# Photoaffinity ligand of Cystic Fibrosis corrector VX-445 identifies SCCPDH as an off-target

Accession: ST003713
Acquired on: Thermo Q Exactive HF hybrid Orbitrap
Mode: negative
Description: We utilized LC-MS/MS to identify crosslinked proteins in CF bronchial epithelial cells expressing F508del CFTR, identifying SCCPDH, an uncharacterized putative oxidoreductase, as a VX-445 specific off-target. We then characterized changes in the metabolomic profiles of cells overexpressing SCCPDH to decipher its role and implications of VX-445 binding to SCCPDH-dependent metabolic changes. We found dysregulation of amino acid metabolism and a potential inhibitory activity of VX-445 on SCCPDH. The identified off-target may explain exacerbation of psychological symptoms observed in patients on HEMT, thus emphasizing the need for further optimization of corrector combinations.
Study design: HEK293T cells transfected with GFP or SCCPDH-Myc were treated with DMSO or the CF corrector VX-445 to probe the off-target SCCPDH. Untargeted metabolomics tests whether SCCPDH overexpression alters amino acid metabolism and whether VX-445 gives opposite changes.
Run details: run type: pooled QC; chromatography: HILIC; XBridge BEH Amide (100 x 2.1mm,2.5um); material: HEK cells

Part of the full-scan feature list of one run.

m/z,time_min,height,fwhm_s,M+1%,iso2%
191.019,12.00,4.9e4,23,-,-
190.928,12.01,9.5e4,2,4,-
194.946,12.01,3.8e4,165,-,-
89.024,12.02,8.7e4,2,-,-
95.025,12.05,3.2e4,23,-,-
89.024,12.06,9.1e4,3,-,-
146.965,12.08,3.7e4,20,-,-
78.959,12.09,1.8e5,2,-,-
89.024,12.10,9.3e4,7,-,-
109.040,12.11,3.7e4,15,-,-
190.928,12.11,1.1e5,10,-,-
191.019,12.11,5.7e4,7,-,-
78.959,12.12,1.7e5,2,-,-
90.010,12.12,5.1e4,12,-,-
78.959,12.16,1.7e5,2,-,-
112.985,12.16,2.2e5,14,-,-
78.959,12.17,1.7e5,1,-,-
78.959,12.20,1.8e5,2,-,-
191.019,12.21,6.3e4,9,-,-
547.958,12.21,2.3e4,147,-,-
146.961,12.22,5.2e4,38,-,-
146.938,12.22,7.3e4,3,-,-
158.978,12.22,3.9e4,24,-,-
78.959,12.22,1.6e5,2,-,-
104.025,12.22,4.1e4,17,-,-
112.985,12.24,2.3e5,4,-,-
190.928,12.24,1.0e5,3,-,-
90.010,12.24,5.3e4,5,-,-
426.023,12.25,2.5e4,102,-,-
78.959,12.26,1.7e5,5,-,-
89.024,12.26,9.8e4,2,-,-
146.938,12.26,7.7e4,3,-,-
107.025,12.26,4.9e4,20,-,-
106.041,12.27,3.8e4,2,-,-
191.019,12.29,6.5e4,2,-,-
191.019,12.33,6.8e4,4,-,-
89.024,12.34,9.2e4,16,-,-
146.938,12.35,7.6e4,6,-,-
90.010,12.40,5.1e4,6,-,-
146.938,12.42,8.4e4,3,-,-
190.928,12.42,1.1e5,10,-,-
109.040,12.42,3.7e4,24,-,-
216.928,12.44,3.4e4,209,-,-
112.985,12.45,2.1e5,2,-,-
146.965,12.45,3.9e4,11,-,-
190.928,12.46,1.1e5,4,-,-
191.019,12.46,7.3e4,6,-,-
146.938,12.47,8.0e4,4,-,-
164.956,12.48,3.5e4,82,-,-
90.010,12.50,5.2e4,4,-,-
91.030,12.50,3.0e4,26,-,-
107.025,12.51,4.8e4,7,-,-
190.928,12.52,1.1e5,2,-,-
146.938,12.55,8.1e4,7,-,-
121.040,12.55,3.1e4,127,-,-
112.985,12.55,2.2e5,10,-,-
78.959,12.55,1.6e5,4,-,-
191.019,12.56,8.1e4,5,-,-
190.928,12.56,1.2e5,5,5,-
89.024,12.58,8.8e4,1,-,-
78.959,12.59,1.7e5,5,-,-
106.041,12.59,7.2e4,3,-,-
109.040,12.59,3.8e4,7,-,-
107.025,12.61,4.7e4,1,-,-
112.985,12.65,2.2e5,2,-,-
89.024,12.65,9.0e4,7,-,-
191.019,12.65,8.1e4,5,-,-
146.938,12.66,8.0e4,8,-,-
104.025,12.66,4.3e4,12,-,-
107.025,12.69,5.2e4,11,-,-
78.959,12.70,1.7e5,5,-,-
190.928,12.70,1.2e5,2,-,-
89.024,12.72,8.7e4,2,-,-
190.928,12.75,1.1e5,2,-,-
164.956,12.76,3.8e4,40,-,-
158.978,12.76,3.6e4,25,-,-
146.938,12.77,8.1e4,5,-,-
191.019,12.80,8.4e4,7,-,-
107.025,12.80,4.7e4,4,-,-
112.985,12.83,2.2e5,3,-,-
91.030,12.83,3.2e4,64,-,-
190.928,12.84,1.2e5,4,-,-
78.959,12.84,1.6e5,7,-,-
146.938,12.84,7.8e4,2,-,-
191.019,12.85,8.5e4,3,-,-
146.961,12.85,3.5e4,72,-,-
89.024,12.86,7.9e4,2,-,-
190.928,12.86,1.2e5,2,-,-
107.025,12.86,5.0e4,11,-,-
78.959,12.87,1.5e5,3,-,-
112.985,12.88,2.3e5,3,-,-
90.010,12.88,5.5e4,12,-,-
89.024,12.88,8.3e4,1,-,-
146.938,12.88,8.0e4,2,-,-
180.973,12.91,4.2e4,54,-,-
146.938,12.91,7.5e4,3,-,-
112.985,12.91,2.3e5,2,-,-
190.928,12.92,1.2e5,6,-,-
196.894,12.92,3.0e4,578,-,-
191.019,12.93,8.8e4,4,-,-
93.009,12.95,2.2e4,12,-,-
112.985,12.97,2.3e5,5,-,-
146.938,12.97,8.0e4,2,-,-
89.024,12.99,8.9e4,8,-,-
158.978,12.99,3.6e4,3,-,-
90.010,13.00,4.9e4,2,-,-
106.041,13.03,5.9e4,8,-,-
109.040,13.03,4.0e4,20,-,-
78.959,13.06,1.5e5,5,-,-
180.973,13.06,4.5e4,4,-,-
90.010,13.09,5.3e4,8,-,-
89.024,13.11,8.9e4,11,-,-
146.938,13.11,8.3e4,10,5,-
78.959,13.16,1.5e5,10,-,-
191.019,13.16,9.4e4,14,9,-
146.965,13.17,4.2e4,46,-,-
190.928,13.18,1.2e5,13,-,-
180.973,13.18,4.9e4,9,-,-
112.985,13.19,2.3e5,6,-,-
106.041,13.20,5.3e4,5,-,-
89.024,13.22,8.3e4,7,-,-
401.416,13.22,2.8e4,18,-,-
107.025,13.24,5.2e4,11,-,-
109.040,13.24,4.2e4,8,-,-
112.985,13.25,2.3e5,5,-,-
190.928,13.25,1.2e5,5,-,-
146.965,13.27,4.0e4,3,-,-
78.959,13.28,1.5e5,4,-,-
89.024,13.28,7.9e4,3,-,-
180.973,13.28,5.2e4,4,-,-
158.978,13.29,3.5e4,10,-,-
190.928,13.32,1.2e5,1,-,-
106.041,13.32,8.7e4,7,-,-
191.019,13.33,1.0e5,12,-,-
89.024,13.33,8.4e4,4,-,-
78.959,13.37,1.5e5,2,-,-
90.010,13.37,4.9e4,4,-,-
107.025,13.39,5.0e4,6,-,-
90.010,13.39,5.2e4,9,-,-
190.928,13.40,1.2e5,4,-,-
109.040,13.40,3.9e4,10,-,-
78.959,13.40,1.5e5,9,-,-
89.024,13.42,8.3e4,6,-,-
146.938,13.47,7.8e4,2,-,-
112.985,13.48,2.3e5,3,-,-
89.024,13.50,9.2e4,4,-,-
180.973,13.50,6.3e4,7,-,-
78.959,13.51,1.5e5,8,-,-
190.928,13.53,1.2e5,1,-,-
90.010,13.54,5.5e4,5,-,-
180.973,13.55,6.2e4,3,-,-
107.025,13.55,5.0e4,6,7,-
112.985,13.56,2.2e5,3,-,-
146.938,13.57,8.3e4,10,-,-
191.019,13.57,1.1e5,15,-,-
112.985,13.57,2.2e5,2,-,-
89.024,13.58,8.2e4,5,-,-
146.965,13.58,4.7e4,25,-,-
112.985,13.61,2.2e5,1,-,-
180.973,13.62,6.9e4,5,-,-
90.010,13.63,5.1e4,5,-,-
78.959,13.65,1.4e5,4,-,-
146.938,13.66,8.1e4,5,-,-
191.019,13.66,1.0e5,4,-,-
106.041,13.67,7.0e4,2,-,-
190.928,13.68,1.2e5,3,-,-
90.010,13.68,5.1e4,6,-,-
112.985,13.70,2.3e5,11,-,-
89.024,13.71,8.3e4,6,-,-
146.965,13.72,4.7e4,6,-,-
178.977,13.73,3.1e4,34,-,-
106.041,13.74,5.5e4,4,-,-
78.959,13.75,1.4e5,6,-,-
90.010,13.76,4.8e4,3,-,-
106.041,13.76,7.4e4,3,-,-
191.019,13.79,9.7e4,4,-,-
93.009,13.79,2.5e4,116,-,-
78.959,13.80,1.4e5,5,-,-
107.025,13.81,4.8e4,3,-,-
191.019,13.82,9.2e4,3,-,-
106.041,13.83,5.6e4,4,-,-
146.965,13.83,4.9e4,3,-,-
180.973,13.84,7.9e4,6,-,-
90.010,13.86,5.4e4,6,-,-
107.025,13.86,4.9e4,6,-,-
112.985,13.87,2.3e5,2,-,-
191.019,13.87,9.6e4,16,-,-
121.040,13.88,3.3e4,83,-,-
180.973,13.90,7.7e4,2,5,-
89.024,13.92,8.5e4,10,-,-
180.973,13.92,8.4e4,1,-,-
95.025,13.92,3.5e4,63,-,-
106.041,13.93,6.7e4,12,-,-
180.973,13.94,8.0e4,1,-,-
146.965,13.94,4.8e4,8,-,-
109.040,13.95,4.0e4,28,-,-
164.956,13.95,3.4e4,55,-,-
107.025,13.96,4.9e4,3,-,-
112.985,13.96,2.3e5,6,-,-
121.040,13.98,3.3e4,6,-,-
